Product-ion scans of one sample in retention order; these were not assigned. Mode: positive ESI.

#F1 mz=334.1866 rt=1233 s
317.1958 999
316.2176 697
299.2093 267
274.2973 242
215.1668 254
171.1372 356
169.1595 240
167.0288 225
157.0936 233
115.1224 287
113.1455 171
109.1494 158
101.1286 232
99.0530 264

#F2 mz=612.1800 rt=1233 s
417.0358 123
402.9838 178
357.0686 999
356.0715 483
355.0708 678
299.0623 123
287.0074 150
285.0101 225
283.0489 133
281.0514 165
239.0952 119
223.0813 132
221.0849 362
149.0452 232

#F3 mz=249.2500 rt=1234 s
231.1683 241
221.1847 32
203.1726 38
191.1490 33
189.1329 41
132.0947 999
118.1446 282

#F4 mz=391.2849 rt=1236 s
375.2679 641
374.1841 618
357.2912 159
332.2993 97
280.1824 999
279.1982 566
262.1793 151
261.3125 101
167.0220 166
157.1447 126
149.9790 454
148.9908 966
113.0987 439
99.1109 104

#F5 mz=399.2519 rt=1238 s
381.2961 70
299.1691 999
199.0553 145

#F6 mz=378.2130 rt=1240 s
361.1548 941
360.2207 999
343.2372 176
342.2051 148
318.3247 227
248.0674 275
157.0997 409
142.1295 197
141.0897 281
123.0846 194
115.1131 280
113.1215 262
99.1330 337
97.0450 318

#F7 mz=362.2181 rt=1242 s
345.1833 999
344.3210 430
327.2170 138
326.2085 73
303.2328 84
302.2757 60
231.2305 53
215.1612 70
157.1349 122
132.1757 64
123.1274 87
111.0791 61
101.0484 153
99.0430 144

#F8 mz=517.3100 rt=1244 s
356.2913 528
329.1601 386
269.1370 390
255.1560 322
255.1211 999
253.1436 306
197.0780 405
195.0990 671
183.0635 343
181.0844 585
149.0241 345
143.0161 380
137.0575 449
123.0414 763

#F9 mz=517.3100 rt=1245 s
500.3106 423
499.3277 999
473.2426 123
459.3365 194
457.0702 362
441.3123 97
429.3501 141
387.2719 205
385.0879 122
356.3478 98
331.2635 165
329.1940 96
327.2217 188
317.0289 110

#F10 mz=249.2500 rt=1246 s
231.1000 207
207.1140 33
203.1356 37
191.1223 31
189.1306 35
132.1062 999
118.1237 264

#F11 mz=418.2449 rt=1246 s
402.2715 250
401.3371 999
383.4137 152
373.3057 105
363.2401 252
361.1082 126
359.1696 267
331.3179 98
293.1599 281
289.0916 98
275.0869 763
261.1331 84
149.0293 151
127.0995 588

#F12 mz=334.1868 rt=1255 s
317.1102 999
316.2504 818
299.2128 282
215.0896 135
171.1541 289
169.1483 195
167.2136 107
157.1408 235
141.1509 129
115.1058 165
113.0575 165
109.0972 144
101.0946 210
99.0132 139

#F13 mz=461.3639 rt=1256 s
329.1571 41
269.1325 36
255.1208 89
219.1384 36
167.0345 44
149.0236 999
141.0495 30
123.0424 42

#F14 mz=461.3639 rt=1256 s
444.2007 261
443.3250 723
442.6706 122
401.1817 232
321.1723 260
307.1498 438
303.0579 873
289.0641 999
255.0937 114
155.1137 652
149.0852 120
141.0538 805
99.0518 372
85.1102 296

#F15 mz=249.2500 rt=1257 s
231.1245 215
207.1460 43
203.1238 45
189.1461 33
132.0822 999
118.1215 311

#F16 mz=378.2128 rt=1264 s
361.2674 999
360.1555 907
343.1163 216
342.0909 193
318.1271 317
248.1625 263
157.0961 386
141.1586 262
137.0500 188
115.0630 259
113.0816 389
111.1405 262
99.0275 368
97.1224 264

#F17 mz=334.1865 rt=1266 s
317.1032 999
316.1591 887
299.1760 189
298.2856 161
274.2596 184
215.1291 223
171.0539 379
169.0944 383
157.1234 231
149.1226 181
115.1160 180
113.1141 177
101.1352 214
97.0904 226

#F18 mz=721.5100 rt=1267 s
672.2575 999
532.0790 692
473.6655 704
377.2975 565
354.9280 594
354.0546 604
334.2853 731
306.6821 677
283.2639 723
197.1768 854
146.8467 669
123.0812 644
123.0398 629

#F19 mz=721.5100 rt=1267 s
704.5886 357
703.5272 999
694.7971 176
685.5942 151
677.4781 167
675.5223 154
663.4879 420
661.4108 782
647.5635 210
633.3771 180
591.3325 200
533.3870 186
531.2391 177
521.3578 218

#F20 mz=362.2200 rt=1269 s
345.2733 999
344.3811 448
327.2510 124
326.3187 63
303.2191 62
302.1877 111
181.1747 68
157.0454 150
132.1739 71
123.1476 71
113.1530 175
111.1371 70
99.0060 167
97.0668 140

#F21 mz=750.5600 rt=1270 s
733.6372 344
732.6756 575
731.7634 291
715.5303 259
706.3144 124
704.3408 102
692.6296 203
691.9272 141
690.5691 230
689.6470 120
663.5275 999
662.6466 161
620.3051 219
283.2838 172

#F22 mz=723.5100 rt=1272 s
714.3129 112
706.4943 356
705.5619 503
704.8727 217
665.4907 121
664.4631 999
663.4540 759
662.6206 101
649.3953 81
635.3949 87
593.3979 92
479.3134 108
437.1753 66
379.2484 67

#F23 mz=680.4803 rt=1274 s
672.6334 75
671.8798 151
663.4771 510
662.4553 999
645.5610 95
644.5571 65
624.4427 431
623.5271 87
622.7351 93
621.4761 68
620.5712 186
592.5125 63
550.4115 121
311.2644 62

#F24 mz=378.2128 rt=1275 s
361.1797 847
360.1930 999
343.1718 144
318.0720 323
248.1881 309
157.1923 216
141.1452 166
123.1199 217
115.0664 270
113.0808 212
111.0893 171
101.1240 159
99.0190 307
97.1030 257

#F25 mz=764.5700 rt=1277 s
283.2634 47
102.1277 999

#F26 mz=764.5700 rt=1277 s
764.5767 999
747.6227 117
746.6737 227
745.6186 66
729.6385 93
728.0059 20
720.1646 27
706.4498 45
704.5642 66
703.8235 35
676.6016 21
634.3488 37
578.5069 22
283.3140 61

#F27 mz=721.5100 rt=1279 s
704.5692 346
703.5547 999
686.5126 281
663.5752 720
661.6655 974
647.3671 250
633.5570 452
607.5152 253
591.5926 456
586.4797 222
491.4718 284
419.2759 250
347.2184 234
283.3553 560

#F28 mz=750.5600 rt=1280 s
733.5388 286
732.5272 999
715.5596 335
705.8104 118
692.5029 239
690.7309 241
689.7980 274
665.4448 126
664.6539 160
663.4222 585
620.5011 136
534.2941 125
283.3547 147
167.2066 133

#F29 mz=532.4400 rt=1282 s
515.4447 999
514.5963 225
497.4079 61
472.2040 39

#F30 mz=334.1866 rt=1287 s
317.1765 999
316.1413 803
306.2675 122
299.1247 172
215.1640 169
171.0886 280
169.1526 316
157.0115 165
149.1648 116
115.1368 174
113.1543 130
111.0849 123
101.0298 261
99.1328 166

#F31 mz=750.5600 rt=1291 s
733.5880 591
732.7314 999
731.9609 466
715.5626 381
692.6177 321
691.6360 261
690.5292 527
689.4720 216
665.2531 241
663.5860 322
662.4945 160
652.7012 164
620.4389 281
479.3769 161

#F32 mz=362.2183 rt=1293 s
345.2122 999
344.2896 471
343.3273 58
327.2562 89
302.2118 101
215.2061 62
181.1683 55
157.1323 73
132.1121 71
123.0759 85
115.1147 86
113.0659 121
99.0573 116
97.0676 107

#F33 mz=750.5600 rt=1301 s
733.6595 487
732.8080 999
731.9301 420
720.6522 171
714.7517 233
706.4196 230
692.4891 334
690.5728 423
689.6094 229
665.2608 165
663.4276 308
620.4296 191
619.6069 170
591.2297 189

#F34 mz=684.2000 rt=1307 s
475.0042 85
429.0894 999
400.9854 129
359.0291 722
355.0707 908
341.0186 946
299.0624 125
295.1037 78
285.0102 100
281.0516 178
239.0955 136
225.0435 252
221.0849 478
149.0452 205

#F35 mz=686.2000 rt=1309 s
431.0875 999
430.0906 331
429.0890 400
361.0269 598
359.0292 625
357.0685 735
356.0711 390
355.0706 716
343.0163 774
342.0185 402
341.0183 717
225.0435 317
221.0848 607
149.0449 292

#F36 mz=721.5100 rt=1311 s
704.6620 449
703.5941 999
702.9298 400
694.8109 556
686.3751 242
663.5451 374
661.6353 826
660.9873 231
633.5301 269
605.4244 232
591.4069 748
533.4195 317
477.3771 268
465.3049 239

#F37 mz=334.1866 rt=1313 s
317.1590 999
316.2692 943
299.2123 319
215.1865 254
171.1199 250
169.1720 233
167.0746 137
157.1474 169
149.1140 148
123.1669 145
115.1015 146
113.0164 222
101.0591 223
99.0619 295

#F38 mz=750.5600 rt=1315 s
733.6089 333
732.7012 999
731.8968 288
715.6736 289
707.7077 143
692.5858 261
690.6134 288
689.8466 331
676.5680 217
663.6127 325
629.4017 134
620.5258 245
493.4111 148
283.3119 206

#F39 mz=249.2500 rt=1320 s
231.1628 187
207.1537 34
203.1377 38
189.1843 33
132.1049 999
118.1239 312

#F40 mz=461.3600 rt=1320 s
444.1699 347
443.2296 801
426.3020 102
403.2712 139
401.1600 279
321.1568 284
307.2627 404
303.2796 739
289.0811 999
155.1130 743
149.0938 108
141.0812 856
99.1067 489
85.0658 324

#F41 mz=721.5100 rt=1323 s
704.6508 269
703.5983 999
694.6675 238
686.4876 156
685.3046 157
677.2231 123
663.2098 332
661.4046 642
632.9314 126
607.4634 153
591.3612 438
547.3211 120
435.2297 118
419.0253 118

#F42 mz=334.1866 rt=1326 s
317.1363 999
316.2500 735
306.3282 147
299.1491 177
274.1776 155
215.2080 225
171.1783 204
157.0410 160
149.1359 194
113.1252 240
109.1206 156
101.0691 274
99.0639 178
97.0766 223

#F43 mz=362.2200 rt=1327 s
345.1663 999
344.2340 457
343.2761 54
327.2163 102
326.1452 62
302.2004 150
243.1291 81
157.0823 137
132.1584 70
115.0692 76
113.0258 156
111.0448 84
99.0488 134
97.0435 97

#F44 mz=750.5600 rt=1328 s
733.5319 449
732.6586 999
731.6968 168
715.4500 217
714.3795 117
692.6842 205
691.6386 141
690.5182 440
689.7231 179
663.5627 272
662.5483 134
620.3696 163
562.4495 117
283.2664 237

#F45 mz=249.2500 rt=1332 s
231.1679 176
207.1169 34
203.1861 36
189.1178 34
132.1155 999
118.1134 241

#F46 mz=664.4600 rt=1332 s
664.4589 122
647.5466 31
608.3955 620
607.3920 65
552.3327 999
551.3292 241
496.2701 572
495.2665 234

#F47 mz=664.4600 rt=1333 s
608.4680 999
607.7510 240
552.3883 125
551.3957 34

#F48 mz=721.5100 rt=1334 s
704.6901 371
703.6252 999
702.8607 269
694.6843 193
663.4402 218
661.4617 799
633.5731 220
591.3773 385
551.2321 218
535.1243 170
533.4575 214
483.3268 190
465.3964 179
405.3239 163

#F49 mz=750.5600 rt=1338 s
750.5661 999
733.4316 149
732.4995 243
731.5926 103
715.4121 65
706.5890 41
692.4893 64
690.4628 185
689.4650 98
676.4846 34
663.5639 65
662.3045 44
620.3901 58
479.4850 43

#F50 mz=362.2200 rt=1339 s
345.1913 999
344.3643 463
327.2936 85
320.3142 53
302.3019 122
299.1608 55
232.2679 67
181.1529 53
157.0374 92
123.1518 61
113.0923 106
101.1207 71
99.0661 135
97.1278 85

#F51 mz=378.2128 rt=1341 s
361.1769 758
360.1651 999
343.1859 191
320.2346 186
319.0403 159
318.0349 293
248.1413 197
157.0629 282
141.1464 147
123.0619 213
115.1068 202
113.0636 260
99.0591 344
97.0955 145

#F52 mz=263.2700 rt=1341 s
245.1588 105
132.1429 999

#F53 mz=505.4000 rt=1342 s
497.2778 64
496.3870 63
488.3192 272
487.3443 999
470.2756 73
469.4281 124
461.3066 148
459.4704 80
447.1821 128
445.2389 235
417.2014 120
405.1582 87
391.1589 68
375.2796 73

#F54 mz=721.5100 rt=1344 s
704.5580 459
703.6172 983
702.8709 328
694.7915 396
685.7043 279
677.3843 310
663.5376 266
662.7243 219
661.5059 999
633.2866 261
591.5391 486
551.6296 241
533.4470 245
465.3452 567

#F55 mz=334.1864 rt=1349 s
317.1505 976
316.2187 999
306.1439 164
299.2056 219
215.1330 237
171.0930 198
169.1737 183
167.1442 179
157.1183 216
115.0151 234
113.0922 269
101.0844 354
99.0822 162
97.0895 283

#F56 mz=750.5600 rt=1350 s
733.5688 369
732.6796 999
731.9290 654
723.7876 410
715.4328 208
714.5648 151
706.3489 147
692.5378 255
690.5220 660
689.5601 389
665.2355 154
663.5151 147
620.4014 276
283.2137 247

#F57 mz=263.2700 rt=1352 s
245.1671 102
146.1315 30
132.0863 999

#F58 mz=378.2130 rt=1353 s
361.2081 769
360.2354 999
343.1586 182
342.1303 123
318.2045 328
248.1205 220
157.1203 227
142.1299 127
141.1863 146
137.0904 145
123.0244 125
115.0272 301
113.1478 283
99.1315 357

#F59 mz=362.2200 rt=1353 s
345.2393 999
344.2617 339
343.3119 97
327.2082 107
326.2623 65
302.1911 67
156.9724 87
132.1700 105
123.0715 74
113.1397 84
111.1272 77
101.0574 74
99.0324 121
97.0456 130

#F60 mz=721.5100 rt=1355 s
678.4999 344
614.2020 270
552.0549 257
494.8817 316
460.9707 280
451.9606 256
416.3667 305
283.2627 999
263.0970 306
221.1174 246
202.7890 261
135.0814 265
115.9167 265
95.0853 366

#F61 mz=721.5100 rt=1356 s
704.5178 361
703.6679 958
703.0625 631
694.5912 670
675.3408 328
663.4609 265
661.4544 999
633.4099 197
591.2422 596
589.5658 215
551.4669 209
533.3256 190
477.0966 241
465.4153 324

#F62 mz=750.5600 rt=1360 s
750.5667 999
733.6231 107
732.6559 293
731.7505 141
723.7928 94
722.5618 44
715.6456 70
692.4096 63
690.5729 212
689.5242 110
663.5453 43
620.4435 68
284.2721 76
283.2869 101

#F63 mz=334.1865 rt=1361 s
317.1425 768
316.2277 999
299.2252 273
274.1725 181
215.1213 408
171.1557 261
169.1328 241
157.0621 187
141.0799 143
115.0316 280
111.0090 151
101.1032 265
99.0923 233
97.1358 274

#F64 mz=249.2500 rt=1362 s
231.1559 162
207.2435 34
189.1349 40
132.1208 999

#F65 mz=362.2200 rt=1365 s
345.2155 999
344.2234 527
327.2279 141
326.3382 108
302.2021 90
157.0856 131
133.1156 54
132.1682 128
123.1352 90
115.1335 60
113.1188 103
101.1384 78
99.0698 132
97.0582 110

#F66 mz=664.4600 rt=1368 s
664.4594 132
647.5471 57
608.3955 624
607.3920 66
552.3326 999
551.3296 221
496.2702 585
495.2666 236
440.2072 32

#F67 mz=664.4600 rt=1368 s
608.4087 999
607.6315 205
552.3376 119
551.3505 34

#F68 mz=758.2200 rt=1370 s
503.1085 200
475.0042 85
429.0891 423
415.0374 693
359.0291 426
355.0708 584
341.0186 586
299.0623 699
281.0515 999
239.0952 152
225.0434 210
221.0849 452
149.0452 416
147.0659 115

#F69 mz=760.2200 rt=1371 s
417.0349 527
416.0385 322
415.0374 353
357.0673 367
355.0710 401
343.0172 372
341.0186 399
301.0589 387
299.0624 713
283.0491 440
282.0514 344
281.0516 999
221.0848 544
149.0453 652

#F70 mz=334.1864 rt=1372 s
317.1769 826
316.2519 999
299.2374 202
274.1512 244
215.1517 281
171.1236 266
169.1443 178
157.1874 197
131.1170 132
115.1060 166
113.1449 260
101.1338 249
99.1262 144
97.1261 205

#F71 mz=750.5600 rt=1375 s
733.6599 241
732.7012 999
731.9672 449
723.8176 224
715.6130 319
714.4889 230
704.7905 126
692.6193 128
690.5544 708
689.6393 592
620.4973 158
494.4808 167
479.4026 217
283.2817 256

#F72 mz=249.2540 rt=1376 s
231.1560 190
132.1233 999
118.1366 287

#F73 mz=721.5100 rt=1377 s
703.5553 576
675.0711 462
646.4617 504
495.4439 626
467.3195 492
439.4382 443
425.0667 446
394.0067 426
344.6886 478
283.2637 999
138.9357 516
123.0809 528
123.0419 484
109.1009 528

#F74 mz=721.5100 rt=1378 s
704.6080 342
703.6934 999
702.9573 390
694.6918 238
685.5851 265
675.3918 158
663.4946 287
661.3712 857
636.2969 151
633.3893 219
591.3782 559
495.5403 297
493.3742 171
465.4351 251

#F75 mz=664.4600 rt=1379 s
664.4598 89
647.5471 49
608.3958 519
607.3922 58
552.3330 999
551.3299 227
496.2704 635
495.2670 261
440.2069 39

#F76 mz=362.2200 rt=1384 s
345.1404 999
344.3458 564
327.2064 186
304.2535 56
303.2588 60
302.1418 173
243.2615 84
157.1147 97
123.0799 95
115.0292 68
113.1311 101
100.9578 109
99.0444 145
97.0550 146

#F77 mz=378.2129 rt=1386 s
361.1864 737
360.2885 999
343.2881 191
318.2906 244
248.1351 177
157.0656 199
141.0810 155
139.1435 150
123.1507 257
115.0195 152
113.1277 267
110.9954 135
99.1299 330
97.0731 231

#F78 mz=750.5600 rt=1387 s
733.5454 531
732.6891 999
731.8548 601
723.7073 273
715.5638 352
692.6128 234
690.5759 722
689.5809 638
687.4536 150
629.2192 152
620.5036 238
494.3298 223
451.4595 187
283.1712 170

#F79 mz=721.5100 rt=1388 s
698.9086 380
694.6033 495
661.5152 378
590.0228 352
551.5188 330
495.3718 358
465.3670 508
406.3596 394
362.3929 345
312.8347 333
283.2643 999
158.8109 356
123.0416 481
121.9249 334

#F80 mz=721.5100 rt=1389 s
704.5631 354
703.5836 999
702.7632 249
694.7025 179
685.4702 192
663.3483 263
661.5231 545
660.7796 178
633.3607 211
591.3249 377
533.3116 168
493.3758 176
477.3131 175
465.3528 234

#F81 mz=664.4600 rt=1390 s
664.4600 104
647.5479 67
608.3956 516
607.3923 53
552.3328 999
551.3296 234
496.2703 652
495.2667 283
440.2072 40

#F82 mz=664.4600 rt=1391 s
647.5782 42
646.6129 39
629.5671 37
609.1617 33
608.4765 999
607.7517 230
552.3881 124
551.3956 32

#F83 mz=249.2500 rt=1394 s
231.1570 139
132.1275 999
118.1519 270

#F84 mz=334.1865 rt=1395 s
317.1399 752
316.2803 999
299.2605 247
274.1591 194
215.1822 225
171.1838 164
169.1562 151
157.1217 200
131.0750 142
123.1076 198
115.1094 170
113.1296 122
101.1028 159
97.0709 191

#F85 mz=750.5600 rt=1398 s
733.5271 300
732.6541 999
731.8479 341
723.7031 163
715.4537 183
714.4296 179
692.5907 161
691.3636 169
690.4226 600
689.3992 427
663.5115 153
620.4344 154
479.4481 137
451.2935 211

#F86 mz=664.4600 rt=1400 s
664.4595 121
647.5468 71
629.5345 32
608.3955 587
607.3918 66
552.3327 999
551.3296 237
496.2700 561
495.2669 216
395.2654 31

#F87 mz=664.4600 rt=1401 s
647.5278 44
646.5797 44
629.5912 37
608.4631 999
607.7900 234
552.3740 118
551.3560 36

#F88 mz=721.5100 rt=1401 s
562.0151 327
535.4628 354
369.8510 452
327.1300 318
299.2607 386
284.2696 495
283.2638 999
269.2263 377
254.1091 345
219.8027 352
181.0835 494
134.0922 344
123.0420 572
109.1014 439

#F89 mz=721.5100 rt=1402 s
704.6179 285
703.5887 999
702.7845 226
694.7445 174
685.4713 202
677.3318 179
663.4894 308
661.4437 892
647.4582 151
633.4329 175
591.4487 462
533.2446 210
477.2974 173
465.4075 157

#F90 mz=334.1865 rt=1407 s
317.1533 999
316.1663 823
299.2523 203
274.2495 215
215.0312 325
204.0665 128
171.1689 221
169.1896 221
167.1572 129
140.9835 111
113.0628 224
109.1132 178
101.0715 221
97.1319 208

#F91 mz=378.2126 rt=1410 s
361.2164 773
360.3453 999
359.4246 130
350.2841 113
343.2533 219
342.2995 157
334.2853 119
318.2808 307
247.9603 196
157.0753 185
141.1382 149
123.1470 238
115.1031 242
113.1160 328

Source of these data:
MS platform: LTQ Velos ETD
Run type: blank
Method: LC-MS/MS lipidomics, positive mode
Title: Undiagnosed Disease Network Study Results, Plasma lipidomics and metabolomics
